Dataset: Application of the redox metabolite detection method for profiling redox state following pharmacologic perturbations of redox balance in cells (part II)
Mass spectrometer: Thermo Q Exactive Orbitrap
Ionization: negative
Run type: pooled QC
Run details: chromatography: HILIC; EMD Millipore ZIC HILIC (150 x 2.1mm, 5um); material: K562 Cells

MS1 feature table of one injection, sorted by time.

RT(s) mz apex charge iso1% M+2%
6 143.108 9.7e5 - - -
9 128.035 5.4e5 - - -
20 91.022 6.7e5 - - -
26 128.997 3.4e5 - - -
27 91.022 6.1e5 - - -
33 143.108 1.0e6 - - -
33 73.030 5.4e5 - - -
35 123.902 7.6e4 - - -
41 100.986 4.2e5 - - -
42 121.030 3.4e5 - - -
42 272.019 5.9e4 - - -
44 143.108 1.0e6 - - -
50 118.005 1.9e5 - - -
54 73.029 5.6e5 - - -
60 89.024 3.3e5 - - -
60 143.916 8.4e4 - - -
63 146.966 4.9e5 - - -
63 134.895 2.8e5 - - -
63 86.000 2.0e5 - - -
65 117.929 6.3e5 - - -
65 138.911 2.9e5 - - -
65 178.903 2.6e5 - - -
65 118.927 1.7e5 - - -
65 244.875 1.6e5 - - -
65 133.945 1.2e5 - - -
65 156.921 1.1e5 - - -
65 216.854 1.0e5 - - -
65 256.846 9.5e4 - - -
65 201.906 7.9e4 - - -
65 99.926 6.1e4 - - -
66 316.890 9.9e4 1 21 -
66 284.867 8.9e4 1 17 -
66 260.849 6.4e4 - - -
67 100.986 4.1e5 - - -
67 114.934 2.9e5 - - -
71 143.108 1.0e6 - - -
71 115.076 4.6e5 - - -
71 136.892 1.4e5 - - -
71 135.895 6.1e4 - - -
73 134.895 4.8e5 - - -
73 195.906 1.3e5 - - -
73 290.945 8.9e4 - - -
78 194.906 8.5e5 - - -
78 272.883 6.0e4 - - -
80 143.108 1.0e6 - - -
80 194.877 6.5e4 - - -
82 73.030 5.5e5 - - -
87 122.968 3.5e5 - - -
95 134.895 2.8e5 - - -
95 911.570 2.7e5 - - -
95 143.916 1.1e5 - - -
95 426.969 9.2e4 - - -
96 449.250 8.8e4 - - -
97 885.554 8.9e5 1 43 -
97 883.540 8.3e5 1 48 -
97 861.556 8.2e5 1 48 -
97 764.527 7.1e5 - - -
97 835.536 6.4e5 - - -
97 760.519 6.0e5 1 37 60
97 746.516 5.7e5 - - -
97 836.548 5.5e5 - - -
97 834.531 5.2e5 - - -
97 833.522 4.9e5 - - -
97 287.143 4.4e5 2 30 -
97 852.517 3.9e5 - - -
97 887.569 3.9e5 - - -
97 786.534 3.7e5 1 69 -
97 745.506 3.6e5 - - -
97 465.305 3.5e5 1 31 -
97 788.551 3.5e5 - - -
97 775.554 3.0e5 - - -
97 274.124 2.7e5 - - -
97 909.554 2.4e5 - - -
97 889.585 2.4e5 - - -
97 740.527 2.1e5 - - -
97 489.278 2.1e5 1 24 -
97 866.497 2.0e5 - - -
97 463.265 1.7e5 2 51 -
97 379.754 1.6e5 - - -
97 416.762 1.2e5 2 56 -
97 392.761 1.0e5 2 40 -
97 469.284 9.3e4 - - -
97 698.488 6.7e4 - - -
97 393.374 6.5e4 - - -
97 236.105 5.9e4 - - -
97 313.165 5.8e4 - - -
97 391.359 5.8e4 - - -
99 684.267 8.3e4 - - -
99 595.363 6.0e4 - - -
100 243.124 8.8e5 1 22 -
100 774.528 8.2e5 - - -
100 73.030 6.5e5 - - -
100 866.561 6.2e5 1 47 -
100 722.517 6.1e5 1 39 -
100 545.385 5.3e5 1 57 -
100 894.591 4.8e5 - - -
100 714.511 4.2e5 - - -
100 720.500 3.8e5 1 56 -
100 870.591 3.8e5 - - -
100 365.343 3.6e5 1 33 -
100 381.232 3.4e5 - - -
100 87.839 3.4e5 - - -
100 309.280 3.1e5 - - -
100 840.545 2.8e5 - - -
100 87.837 2.8e5 - - -
100 425.259 2.6e5 - - -
100 700.533 2.4e5 - - -
100 807.510 2.0e5 - - -
100 603.355 1.7e5 1 43 -
100 393.769 1.7e5 - - -
100 465.290 1.4e5 - - -
100 698.561 1.3e5 1 65 -
100 429.374 1.3e5 - - -
100 280.637 1.2e5 - - -
100 688.419 1.2e5 - - -
100 633.368 1.1e5 - - -
100 363.327 9.6e4 - - -
100 473.283 9.5e4 - - -
100 689.430 9.4e4 - - -
100 529.305 7.9e4 - - -
100 493.318 7.3e4 - - -
100 697.296 6.8e4 - - -
100 240.059 6.8e4 - - -
100 619.388 5.9e4 - - -
101 397.227 5.5e5 1 23 -
101 534.489 5.0e5 - - -
101 641.445 3.3e5 1 63 -
101 655.424 2.4e5 - - -
101 688.496 2.2e5 - - -
101 673.437 2.1e5 1 50 -
101 280.135 1.9e5 - - -
101 339.327 1.3e5 - - -
101 407.365 6.8e4 - - -
101 645.605 6.6e4 - - -
102 844.577 8.8e5 1 48 -
102 742.543 8.2e5 1 44 -
102 868.576 7.3e5 1 59 -
102 536.505 7.3e5 1 30 -
102 842.562 6.8e5 - - -
102 559.365 6.6e5 1 23 -
102 113.061 5.8e5 - - -
102 87.725 5.5e5 - - -
102 716.527 5.5e5 1 52 -
102 336.327 4.5e5 1 27 -
102 699.500 4.3e5 - - -
102 129.056 4.1e5 - - -
102 325.166 3.7e5 1 15 -
102 326.188 3.7e5 - - -
102 312.172 3.4e5 - - -
102 89.280 3.1e5 - - -
102 91.177 3.0e5 - - -
102 485.279 3.0e5 - - -
102 892.576 3.0e5 1 87 -
102 778.566 3.0e5 1 58 -
102 388.156 2.9e5 - - -
102 441.253 2.9e5 1 31 -
102 313.078 2.9e5 - - -
102 671.468 2.7e5 1 65 -
102 410.001 2.6e5 - - -
102 89.279 2.5e5 - - -
102 340.204 2.5e5 - - -
102 832.574 2.4e5 - - -
102 272.119 2.1e5 - - -
102 874.624 2.1e5 - - -
102 388.254 1.9e5 1 36 -
102 303.233 1.9e5 - - -
102 828.580 1.8e5 - - -
102 659.455 1.7e5 - - -
102 645.453 1.7e5 - - -
102 281.124 1.6e5 - - -
102 690.436 1.6e5 - - -
102 508.473 1.5e5 - - -
102 834.589 1.5e5 - - -
102 337.312 1.5e5 - - -
102 367.359 1.4e5 - - -
102 94.068 1.3e5 - - -
102 323.081 1.2e5 - - -
102 675.452 1.2e5 - - -
102 832.611 1.1e5 - - -
102 463.343 9.5e4 - - -
102 697.485 8.9e4 - - -
102 335.296 8.6e4 - - -
102 505.353 8.0e4 - - -
102 349.206 7.9e4 - - -
102 307.155 7.7e4 - - -
102 419.257 6.7e4 - - -
103 337.206 3.9e5 - - -
103 672.499 1.1e5 - - -
104 806.596 7.1e5 - - -
104 297.153 6.2e5 1 12 -
104 804.580 4.9e5 - - -
104 327.233 4.0e5 - - -
104 259.111 2.8e5 - - -
104 776.553 2.6e5 - - -
104 509.289 2.4e5 - - -
104 267.233 2.3e5 - - -
104 644.601 2.3e5 - - -
104 674.488 2.2e5 - - -
104 698.517 2.1e5 - - -
104 300.939 2.1e5 - - -
104 394.007 1.6e5 - - -
104 91.288 1.6e5 - - -
104 687.417 1.6e5 - - -
104 426.987 1.5e5 - - -
104 274.130 1.3e5 - - -
104 250.145 1.2e5 - - -
104 646.456 1.2e5 - - -
104 343.171 9.1e4 - - -
104 227.017 8.5e4 - - -
104 236.124 7.7e4 - - -
105 279.233 4.8e5 - - -
105 293.143 2.3e5 - - -
105 369.981 2.2e5 - - -
106 848.606 1.0e6 1 42 -
106 241.217 9.8e5 - - -
106 423.027 9.3e5 - - -
106 794.556 9.2e5 - - -
106 379.032 8.5e5 - - -
106 764.569 8.2e5 - - -
106 91.022 7.7e5 - - -
106 269.249 6.4e5 1 18 -
106 522.921 5.5e5 - - -
106 224.002 5.5e5 - - -
106 271.228 4.4e5 - - -
106 806.559 4.4e5 - - -
106 761.551 4.1e5 - - -
106 379.027 4.0e5 - - -
106 299.259 3.9e5 - - -
106 306.999 3.0e5 - - -
106 168.966 2.7e5 - - -
106 242.006 2.7e5 - - -
106 337.013 2.2e5 - - -
106 616.474 2.1e5 - - -
106 239.202 2.1e5 - - -
106 91.289 2.1e5 - - -
106 332.993 1.8e5 - - -
106 261.996 1.5e5 - - -
106 88.062 1.5e5 - - -
106 257.990 1.3e5 - - -
107 391.025 9.8e5 1 10 -
107 416.948 1.7e5 - - -
107 614.458 9.6e4 - - -
108 180.013 9.1e5 - - -
108 480.310 5.4e5 - - -
108 297.244 5.1e5 1 30 -
108 276.988 4.9e5 - - -
108 807.600 4.6e5 - - -
108 673.485 4.3e5 - - -
108 167.005 4.2e5 - - -
108 265.029 3.9e5 - - -
108 209.987 3.0e5 - - -
108 522.284 2.8e5 - - -
108 251.013 2.7e5 - - -
108 438.991 2.5e5 - - -
108 259.985 2.5e5 - - -
108 464.315 2.4e5 - - -
108 506.979 2.4e5 - - -
108 481.039 2.3e5 - - -
108 485.993 2.3e5 - - -
108 599.322 2.1e5 - - -
108 407.166 2.0e5 - - -
108 269.212 2.0e5 - - -
108 420.034 2.0e5 - - -
108 524.299 1.9e5 - - -
108 382.998 1.9e5 - - -
108 277.144 1.8e5 - - -
108 481.236 1.7e5 - - -
108 293.645 1.7e5 - - -
108 225.186 1.6e5 - - -
108 394.966 1.6e5 - - -
108 462.299 1.3e5 - - -
108 319.987 1.2e5 - - -
109 440.953 8.3e5 - - -
109 334.994 8.2e5 - - -
109 317.990 8.2e5 - - -
109 260.992 8.1e5 - - -
109 305.019 4.3e5 - - -
110 393.023 9.6e5 1 14 -
110 274.000 8.8e5 - - -
110 422.967 7.6e5 - - -
110 818.973 7.5e5 - - -
110 275.979 6.7e5 - - -
110 291.124 6.3e5 2 49 -
110 290.991 5.7e5 - - -
110 239.060 4.4e5 - - -
110 583.346 3.5e5 - - -
110 233.155 3.4e5 - - -
110 151.981 3.3e5 - - -
110 223.028 3.2e5 - - -
110 322.998 3.0e5 - - -
110 343.261 2.8e5 - - -
110 377.009 2.6e5 - - -
110 185.969 2.6e5 - - -
110 123.999 2.5e5 - - -
110 457.237 2.5e5 - - -
110 765.573 2.4e5 - - -
110 442.949 1.7e5 - - -
110 437.268 1.6e5 - - -
110 289.024 1.3e5 - - -
112 456.973 1.1e6 1 21 39
112 584.359 9.5e5 1 25 12
112 435.253 4.4e5 - - -
112 365.118 3.1e5 - - -
112 236.484 2.4e5 - - -
112 874.624 2.4e5 - - -
112 597.306 2.4e5 - - -
112 292.999 2.3e5 - - -
112 508.906 2.2e5 - - -
112 335.999 2.2e5 - - -
112 285.207 1.8e5 - - -
112 481.313 1.8e5 - - -
112 353.974 1.5e5 - - -
112 269.139 1.4e5 - - -
112 242.221 1.4e5 - - -
112 297.047 1.2e5 - - -
112 698.518 1.2e5 - - -
112 313.239 1.1e5 - - -
112 334.002 1.1e5 - - -
112 256.998 9.0e4 - - -
112 250.145 8.7e4 - - -
113 354.102 3.0e5 - - -
114 582.343 9.1e5 - - -
114 436.284 4.7e5 1 33 -
114 409.237 4.5e5 - - -
114 551.957 3.4e5 - - -
114 367.065 3.3e5 - - -
114 332.975 3.2e5 - - -
114 320.102 2.5e5 - - -
114 272.124 2.3e5 - - -
114 407.221 2.3e5 - - -
114 281.060 1.8e5 - - -
114 299.027 1.4e5 - - -
114 540.330 1.4e5 - - -
114 503.974 1.3e5 - - -
114 422.013 1.0e5 - - -
114 528.294 8.8e4 - - -
114 568.363 7.6e4 - - -
114 419.258 7.4e4 - - -
116 349.977 5.8e5 - - -
116 639.902 3.6e5 - - -
116 554.311 2.3e5 - - -
116 542.346 1.8e5 - - -
116 674.489 1.5e5 - - -
117 258.008 7.5e5 - - -
117 185.155 6.9e5 - - -
117 478.294 4.2e5 - - -
117 376.973 2.0e5 - - -
117 337.239 1.7e5 - - -
117 226.181 1.6e5 - - -
117 253.145 1.5e5 - - -
117 426.968 1.3e5 - - -
117 459.327 1.2e5 - - -
117 235.134 1.2e5 - - -
117 604.327 1.1e5 - - -
117 672.471 9.7e4 - - -
117 311.224 8.4e4 - - -
118 356.959 2.7e5 - - -
118 483.170 2.0e5 - - -
119 354.962 9.2e5 - - -
119 333.593 6.8e5 - - -
119 333.065 6.6e5 - - -
119 757.100 5.9e5 - - -
119 452.279 3.4e5 - - -
119 333.124 3.2e5 - - -
119 169.098 2.9e5 - - -
119 332.984 2.7e5 - - -
119 329.234 2.4e5 - - -
119 515.990 2.3e5 - - -
119 249.032 1.9e5 - - -
119 389.027 1.5e5 - - -
121 83.274 5.2e5 - - -
121 74.134 4.3e5 - - -
121 544.179 2.2e5 - - -
121 279.000 1.7e5 - - -
121 474.134 1.6e5 - - -
121 238.128 1.5e5 - - -
121 449.328 1.4e5 - - -
122 689.176 6.6e5 1 42 28
122 243.992 3.5e5 - - -
122 530.070 3.1e5 1 19 -
122 433.048 2.2e5 - - -
122 401.266 2.1e5 - - -
122 431.069 1.6e5 - - -
123 230.997 5.0e5 - - -
123 396.088 4.8e5 1 34 -
123 114.038 3.3e5 - - -
123 422.231 2.6e5 - - -
123 748.534 2.4e5 - - -
123 264.160 1.5e5 - - -
123 494.325 1.0e5 - - -
124 641.213 7.3e5 1 37 15
124 341.282 2.8e5 1 33 -
125 81.046 9.2e5 - - -
125 242.176 7.7e5 1 6 -
125 351.034 2.9e5 1 29 -
125 344.027 2.6e5 - - -
125 229.135 2.6e5 1 15 -
125 430.145 2.1e5 - - -
125 347.244 2.1e5 - - -
125 305.097 2.0e5 - - -
